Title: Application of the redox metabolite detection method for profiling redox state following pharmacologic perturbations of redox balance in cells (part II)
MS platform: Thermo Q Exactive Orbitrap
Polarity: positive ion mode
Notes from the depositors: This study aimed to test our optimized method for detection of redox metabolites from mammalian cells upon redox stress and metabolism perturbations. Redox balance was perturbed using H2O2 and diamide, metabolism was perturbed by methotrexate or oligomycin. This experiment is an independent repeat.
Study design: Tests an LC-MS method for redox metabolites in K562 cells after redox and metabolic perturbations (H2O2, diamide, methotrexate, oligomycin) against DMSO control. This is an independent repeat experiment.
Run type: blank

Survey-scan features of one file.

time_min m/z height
9.83 223.064 3.6e4
9.83 195.138 3.4e4
9.83 181.031 3.1e4
9.83 145.986 3.0e4
9.83 114.955 2.9e4
9.83 156.077 2.8e4
9.83 244.118 2.6e4
9.83 394.352 2.2e4
9.87 187.945 4.1e4
9.87 217.950 3.8e4
9.87 274.057 3.5e4
9.87 194.140 3.4e4
9.87 157.086 2.7e4
9.87 344.034 2.4e4
9.87 356.006 2.4e4
9.90 280.175 3.2e4
9.94 130.086 3.0e4
9.94 157.170 2.9e4
9.98 760.220 4.1e4
9.98 121.966 3.9e4
9.98 350.326 3.0e4
9.98 227.164 2.8e4
10.01 168.123 3.4e4
10.01 221.017 3.0e4
10.01 444.332 2.7e4
10.01 326.146 2.7e4
10.01 228.123 2.6e4
10.01 342.170 2.5e4
10.05 217.107 4.4e4
10.05 114.955 4.3e4
10.05 188.942 3.8e4
10.05 226.904 3.7e4
10.05 157.122 3.6e4
10.05 214.180 3.5e4
10.05 375.937 3.2e4
10.05 183.138 3.1e4
10.05 482.405 3.1e4
10.05 186.149 3.0e4
10.05 138.091 3.0e4
10.05 223.096 2.9e4
10.05 270.279 2.6e4
10.05 137.096 2.6e4
10.05 157.097 2.6e4
10.09 383.217 4.4e4
10.09 155.982 4.2e4
10.09 463.147 3.7e4
10.09 169.086 3.6e4
10.09 223.064 3.5e4
10.09 200.201 3.4e4
10.09 178.131 3.3e4
10.09 322.295 3.0e4
10.09 240.180 2.5e4
10.09 306.300 2.3e4
10.12 226.159 4.5e4
10.12 405.299 4.2e4
10.12 296.051 3.5e4
10.12 218.139 3.2e4
10.12 832.239 2.5e4
10.12 131.086 2.4e4
10.16 217.950 3.7e4
10.16 244.934 3.4e4
10.16 212.143 3.1e4
10.16 126.091 2.8e4
10.20 127.075 3.9e4
10.20 236.113 3.8e4
10.20 663.453 3.8e4
10.20 365.105 3.8e4
10.20 136.112 3.8e4
10.20 251.070 3.4e4
10.20 72.081 3.4e4
10.20 300.904 3.0e4
10.20 112.087 2.9e4
10.20 215.223 2.8e4
10.20 291.068 2.4e4
10.23 277.180 4.2e4
10.23 91.054 4.1e4
10.23 251.047 4.1e4
10.23 174.124 4.0e4
10.23 74.060 3.8e4
10.23 438.378 3.5e4
10.23 200.165 3.4e4
10.23 198.906 3.2e4
10.23 219.989 2.7e4
10.27 278.269 4.3e4
10.27 560.470 3.7e4
10.27 365.207 3.3e4
10.27 109.101 3.1e4
10.27 373.069 3.1e4
10.27 440.267 2.5e4
10.27 115.964 2.5e4
10.27 138.091 2.5e4
10.27 294.206 2.3e4
10.30 235.080 4.2e4
10.30 374.856 3.5e4
10.30 206.089 3.2e4
10.30 145.986 3.2e4
10.30 188.129 3.0e4
10.30 135.080 2.9e4
10.30 120.024 2.9e4
10.30 272.258 2.6e4
10.34 193.134 4.4e4
10.34 187.945 3.6e4
10.34 209.190 3.2e4
10.34 171.100 3.2e4
10.34 280.983 3.0e4
10.34 157.097 2.9e4
10.34 193.159 2.7e4
10.38 130.933 3.7e4
10.38 157.086 3.3e4
10.38 130.086 3.2e4
10.38 121.966 2.9e4
10.38 241.216 2.9e4
10.38 663.452 2.8e4
10.41 157.122 3.8e4
10.41 256.175 3.8e4
10.41 244.934 3.5e4
10.45 289.248 3.4e4
10.45 244.902 3.1e4
10.45 156.991 2.9e4
10.45 308.206 1.8e4
10.49 180.964 3.9e4
10.49 322.295 3.3e4
10.49 140.082 3.1e4
10.49 259.190 2.8e4
10.49 158.081 2.5e4
10.52 257.152 4.1e4
10.52 135.080 3.7e4
10.52 171.100 3.7e4
10.52 212.143 3.4e4
10.52 178.131 3.3e4
10.52 211.096 3.1e4
10.52 206.089 3.0e4
10.52 550.217 2.9e4
10.52 158.118 2.8e4
10.52 263.146 2.8e4
10.52 526.431 2.5e4
10.56 415.042 4.4e4
10.56 136.112 4.3e4
10.56 332.162 4.1e4
10.56 233.967 4.0e4
10.56 664.461 3.8e4
10.56 72.081 3.7e4
10.56 198.124 3.6e4
10.56 100.039 3.6e4
10.56 165.091 3.5e4
10.56 114.955 3.3e4
10.56 326.146 3.1e4
10.56 156.077 3.0e4
10.56 255.232 2.9e4
10.56 131.086 2.8e4
10.60 560.470 3.5e4
10.60 471.104 3.4e4
10.60 170.140 2.8e4
10.60 83.060 2.6e4
10.60 341.270 2.6e4
10.63 294.227 3.9e4
10.63 121.966 3.7e4
10.63 365.207 3.3e4
10.63 270.148 2.6e4
10.63 167.143 2.4e4
10.67 212.164 4.4e4
10.67 131.118 4.4e4
10.67 261.946 4.3e4
10.67 226.904 2.9e4
10.71 302.869 2.8e4
10.71 209.190 2.7e4
10.71 118.069 2.7e4
10.74 186.149 3.7e4
10.74 120.024 3.6e4
10.74 270.279 2.8e4
10.78 176.989 3.8e4
10.78 239.932 3.4e4
10.78 304.937 2.9e4
10.78 262.143 2.8e4
10.78 115.095 2.7e4
10.78 180.102 2.7e4
10.78 260.880 2.6e4
10.78 219.989 2.6e4
10.82 88.112 4.5e4
10.82 73.065 4.0e4
10.82 140.082 3.7e4
10.82 107.070 3.4e4
10.82 105.954 3.2e4
10.82 178.131 3.2e4
10.82 157.086 3.1e4
10.82 405.199 3.0e4
10.82 136.112 2.9e4
10.82 137.096 2.8e4
10.82 415.042 2.6e4
10.85 135.080 3.1e4
10.85 131.118 2.7e4
10.85 214.180 2.7e4
10.89 194.140 3.2e4
10.89 156.077 2.9e4
10.89 398.873 2.4e4
10.89 255.232 2.2e4
10.92 438.379 4.2e4
10.92 277.180 4.0e4
10.92 663.453 4.0e4
10.92 463.147 3.9e4
